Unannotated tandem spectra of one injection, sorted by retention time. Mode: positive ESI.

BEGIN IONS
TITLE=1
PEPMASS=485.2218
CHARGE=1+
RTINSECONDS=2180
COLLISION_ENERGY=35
468.275 100
335.282 79
320.796 64
356.233 61
322.021 41
146.822 41
450.516 34
339.913 31
467.254 30
477.017 28
END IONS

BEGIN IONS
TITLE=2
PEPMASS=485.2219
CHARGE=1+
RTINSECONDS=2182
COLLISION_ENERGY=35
321.007 100
339.017 93
147.005 50
305.127 36
320.277 24
162.896 16
338.190 12
322.805 11
467.197 9
144.921 8
END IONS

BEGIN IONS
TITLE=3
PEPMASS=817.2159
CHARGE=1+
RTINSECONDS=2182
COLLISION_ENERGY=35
287.110 100
END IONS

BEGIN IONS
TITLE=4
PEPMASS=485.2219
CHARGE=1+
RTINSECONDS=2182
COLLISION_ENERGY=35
468.204 100
322.089 39
320.916 38
476.740 24
356.280 24
263.210 23
467.403 18
306.166 17
338.734 17
412.337 17
END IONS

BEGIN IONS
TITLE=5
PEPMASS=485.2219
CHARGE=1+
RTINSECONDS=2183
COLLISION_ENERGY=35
325.279 100
335.240 37
469.193 28
468.282 23
321.127 11
443.454 11
441.352 10
405.898 9
144.098 8
478.466 7
END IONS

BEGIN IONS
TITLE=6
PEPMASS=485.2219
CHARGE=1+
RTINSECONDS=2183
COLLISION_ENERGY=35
320.997 100
339.106 50
308.785 44
146.890 42
305.144 28
320.309 21
162.901 21
467.028 14
302.971 13
335.111 9
END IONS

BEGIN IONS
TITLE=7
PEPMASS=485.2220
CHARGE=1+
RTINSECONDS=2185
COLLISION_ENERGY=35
339.064 100
320.982 96
147.017 59
308.871 50
320.369 45
335.172 38
338.341 36
305.044 35
162.866 22
302.970 18
END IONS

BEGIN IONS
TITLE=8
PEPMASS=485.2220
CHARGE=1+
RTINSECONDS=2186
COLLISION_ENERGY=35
325.244 100
469.298 6
468.309 4
338.917 3
335.195 3
307.155 3
320.955 2
321.975 2
339.844 2
449.775 2
END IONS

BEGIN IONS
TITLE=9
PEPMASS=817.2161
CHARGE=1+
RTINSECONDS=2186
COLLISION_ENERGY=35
287.070 100
END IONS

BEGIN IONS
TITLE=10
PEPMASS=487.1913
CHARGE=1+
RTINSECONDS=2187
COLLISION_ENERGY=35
325.173 100
307.209 4
469.354 3
468.115 1
335.121 1
322.294 1
442.879 1
339.056 1
405.488 1
END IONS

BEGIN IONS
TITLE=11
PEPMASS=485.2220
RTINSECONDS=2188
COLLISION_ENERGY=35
320.922 100
339.029 76
146.869 45
308.974 37
305.062 24
335.183 24
320.183 21
338.410 21
162.995 18
467.228 15
END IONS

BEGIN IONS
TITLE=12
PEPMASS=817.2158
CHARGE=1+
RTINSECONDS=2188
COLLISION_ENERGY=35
287.073 100
END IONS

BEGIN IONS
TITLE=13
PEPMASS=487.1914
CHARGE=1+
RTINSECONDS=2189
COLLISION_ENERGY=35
325.191 100
469.351 5
307.197 4
468.306 2
443.202 2
335.224 2
441.281 2
340.158 1
336.178 1
405.437 1
END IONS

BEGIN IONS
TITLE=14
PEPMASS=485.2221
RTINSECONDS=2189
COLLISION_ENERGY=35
320.970 100
338.914 88
146.949 43
305.149 28
162.909 28
309.022 27
335.256 27
320.199 16
323.113 14
467.426 12
END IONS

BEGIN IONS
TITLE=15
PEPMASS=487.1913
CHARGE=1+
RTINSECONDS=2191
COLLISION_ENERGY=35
325.220 100
307.160 5
468.342 3
469.223 3
336.204 2
335.295 2
443.285 2
END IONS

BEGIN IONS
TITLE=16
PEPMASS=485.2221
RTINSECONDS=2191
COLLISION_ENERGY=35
338.860 100
320.945 100
146.952 53
335.227 41
467.189 35
308.911 31
305.098 27
162.942 27
323.108 21
145.046 14
END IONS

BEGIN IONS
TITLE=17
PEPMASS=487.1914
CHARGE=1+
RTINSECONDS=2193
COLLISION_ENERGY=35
325.168 100
469.320 6
335.105 4
443.207 3
468.357 2
307.242 2
441.066 1
363.273 1
412.819 1
339.973 1
END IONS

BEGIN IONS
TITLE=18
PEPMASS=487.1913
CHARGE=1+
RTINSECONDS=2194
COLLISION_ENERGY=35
325.194 100
469.345 11
468.435 8
335.147 6
307.204 5
443.354 3
336.250 3
401.242 2
362.924 2
355.176 2
END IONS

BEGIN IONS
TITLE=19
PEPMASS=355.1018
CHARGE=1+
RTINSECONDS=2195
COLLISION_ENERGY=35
162.985 100
192.962 8
144.988 3
337.250 3
END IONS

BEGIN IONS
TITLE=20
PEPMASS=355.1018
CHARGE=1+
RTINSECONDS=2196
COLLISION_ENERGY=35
162.996 100
192.991 6
144.982 3
337.201 2
END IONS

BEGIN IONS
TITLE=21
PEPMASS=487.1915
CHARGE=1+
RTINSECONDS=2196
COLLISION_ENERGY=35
325.230 100
469.290 10
468.357 9
335.196 6
401.278 5
336.183 4
295.205 4
323.099 4
307.274 4
442.744 4
END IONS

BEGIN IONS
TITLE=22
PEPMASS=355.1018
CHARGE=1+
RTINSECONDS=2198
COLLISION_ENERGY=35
163.000 100
193.106 6
145.027 4
337.124 2
END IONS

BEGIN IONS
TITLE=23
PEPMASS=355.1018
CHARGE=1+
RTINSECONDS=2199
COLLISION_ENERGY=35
163.004 100
193.090 5
145.002 4
337.154 3
END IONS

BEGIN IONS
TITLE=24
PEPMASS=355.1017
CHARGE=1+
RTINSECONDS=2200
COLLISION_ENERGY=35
162.964 100
193.028 5
145.034 3
337.124 2
END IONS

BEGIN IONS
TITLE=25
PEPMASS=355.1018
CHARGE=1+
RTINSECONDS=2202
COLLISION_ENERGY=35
162.999 100
192.989 4
144.996 3
337.096 3
END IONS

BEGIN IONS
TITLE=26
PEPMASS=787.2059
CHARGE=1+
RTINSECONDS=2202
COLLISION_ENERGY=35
287.049 100
END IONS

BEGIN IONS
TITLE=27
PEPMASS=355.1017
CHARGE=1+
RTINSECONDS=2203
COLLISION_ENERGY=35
162.973 100
192.987 5
145.053 3
337.124 2
END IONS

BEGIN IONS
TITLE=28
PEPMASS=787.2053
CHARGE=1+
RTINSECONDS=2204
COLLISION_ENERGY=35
287.077 100
END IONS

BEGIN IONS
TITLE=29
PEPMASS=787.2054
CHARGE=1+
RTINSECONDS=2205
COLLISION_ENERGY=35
287.061 100
END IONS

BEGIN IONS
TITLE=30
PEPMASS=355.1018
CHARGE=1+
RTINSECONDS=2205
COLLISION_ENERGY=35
162.986 100
193.066 6
145.037 4
337.093 3
END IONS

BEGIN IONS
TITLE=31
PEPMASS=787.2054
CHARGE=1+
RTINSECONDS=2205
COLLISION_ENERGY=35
287.082 100
288.073 17
END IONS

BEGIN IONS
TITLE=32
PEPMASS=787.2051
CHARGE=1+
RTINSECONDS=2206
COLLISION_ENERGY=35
287.059 100
END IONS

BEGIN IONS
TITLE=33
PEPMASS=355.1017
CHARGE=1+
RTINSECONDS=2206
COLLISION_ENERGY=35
163.000 100
193.001 7
337.152 4
145.033 3
END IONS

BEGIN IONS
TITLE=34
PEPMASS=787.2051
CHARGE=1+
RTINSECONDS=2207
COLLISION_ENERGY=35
287.109 100
288.091 17
END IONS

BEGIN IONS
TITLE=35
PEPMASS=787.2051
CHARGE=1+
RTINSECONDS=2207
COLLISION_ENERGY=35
287.046 100
END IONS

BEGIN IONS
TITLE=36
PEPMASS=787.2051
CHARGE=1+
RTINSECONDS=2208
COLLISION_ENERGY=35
287.097 100
288.116 19
END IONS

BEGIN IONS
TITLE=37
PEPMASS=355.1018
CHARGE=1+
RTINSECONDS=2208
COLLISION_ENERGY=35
162.983 100
193.021 9
337.184 6
145.059 4
END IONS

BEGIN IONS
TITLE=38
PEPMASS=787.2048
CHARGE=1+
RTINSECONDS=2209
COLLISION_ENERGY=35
287.085 100
END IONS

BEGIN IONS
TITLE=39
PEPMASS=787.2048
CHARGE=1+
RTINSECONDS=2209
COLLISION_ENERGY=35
287.061 100
288.107 25
END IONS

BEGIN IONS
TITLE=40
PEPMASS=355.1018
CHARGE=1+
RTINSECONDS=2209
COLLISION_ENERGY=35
162.990 100
192.981 12
337.102 6
144.983 3
END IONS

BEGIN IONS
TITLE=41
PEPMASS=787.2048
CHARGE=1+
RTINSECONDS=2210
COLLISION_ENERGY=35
287.075 100
END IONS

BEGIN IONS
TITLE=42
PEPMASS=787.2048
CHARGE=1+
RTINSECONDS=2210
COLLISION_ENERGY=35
287.073 100
288.090 26
END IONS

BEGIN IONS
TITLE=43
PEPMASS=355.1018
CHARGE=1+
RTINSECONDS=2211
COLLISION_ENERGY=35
162.983 100
193.016 12
337.136 6
145.044 3
END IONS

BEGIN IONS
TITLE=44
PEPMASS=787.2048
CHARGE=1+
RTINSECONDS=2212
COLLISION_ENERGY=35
287.083 100
END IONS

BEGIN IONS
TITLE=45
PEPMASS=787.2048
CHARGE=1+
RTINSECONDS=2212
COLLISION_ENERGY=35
287.099 100
288.097 20
END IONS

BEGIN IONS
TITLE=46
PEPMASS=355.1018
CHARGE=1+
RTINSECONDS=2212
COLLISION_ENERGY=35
163.006 100
193.007 13
337.175 5
144.958 3
END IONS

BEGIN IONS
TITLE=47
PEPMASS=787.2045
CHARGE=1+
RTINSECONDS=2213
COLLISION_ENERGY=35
287.096 100
END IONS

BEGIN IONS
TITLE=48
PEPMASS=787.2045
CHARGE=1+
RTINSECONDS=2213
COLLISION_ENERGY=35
287.057 100
288.063 24
END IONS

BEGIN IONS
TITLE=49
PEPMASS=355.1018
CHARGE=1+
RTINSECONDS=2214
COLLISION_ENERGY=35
162.978 100
192.992 14
337.239 4
145.046 3
END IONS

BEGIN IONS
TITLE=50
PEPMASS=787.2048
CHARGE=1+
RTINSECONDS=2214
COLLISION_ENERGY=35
287.065 100
END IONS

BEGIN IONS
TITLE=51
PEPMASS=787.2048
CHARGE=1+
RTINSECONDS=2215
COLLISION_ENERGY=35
287.073 100
288.056 22
END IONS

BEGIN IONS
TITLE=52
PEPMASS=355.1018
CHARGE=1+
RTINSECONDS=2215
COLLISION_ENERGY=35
162.983 100
192.993 11
145.054 3
337.245 3
END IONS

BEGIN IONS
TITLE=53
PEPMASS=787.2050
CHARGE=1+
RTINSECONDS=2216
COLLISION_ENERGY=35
287.085 100
END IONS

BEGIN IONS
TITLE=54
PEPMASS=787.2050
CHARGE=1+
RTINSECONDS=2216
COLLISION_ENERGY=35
287.117 100
288.137 27
END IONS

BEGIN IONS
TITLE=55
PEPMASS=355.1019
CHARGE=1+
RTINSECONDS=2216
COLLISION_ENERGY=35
162.982 100
192.975 9
144.982 3
337.170 2
END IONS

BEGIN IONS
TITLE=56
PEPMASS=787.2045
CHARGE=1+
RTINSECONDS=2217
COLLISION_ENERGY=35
287.108 100
END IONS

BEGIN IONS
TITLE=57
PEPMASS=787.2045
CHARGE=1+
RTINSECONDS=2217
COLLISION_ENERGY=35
287.065 100
288.082 21
END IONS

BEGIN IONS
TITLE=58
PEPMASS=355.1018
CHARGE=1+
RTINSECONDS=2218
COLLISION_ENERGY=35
162.977 100
192.992 8
145.033 3
337.229 2
END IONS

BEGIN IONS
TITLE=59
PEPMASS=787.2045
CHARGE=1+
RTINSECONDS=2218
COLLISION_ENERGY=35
287.128 100
288.105 62
289.148 8
END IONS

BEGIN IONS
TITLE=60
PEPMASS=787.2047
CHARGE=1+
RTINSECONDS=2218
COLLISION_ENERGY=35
287.063 100
END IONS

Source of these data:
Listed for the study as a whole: Petroselinum crispum, blank sample
MS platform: LTQ-FT (Thermo Fisher Scientific)
Run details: organism: Petroselinum crispum; tissue: shoot; cultivar: Paramount
Title: LC-MS analysis of parsley
Repository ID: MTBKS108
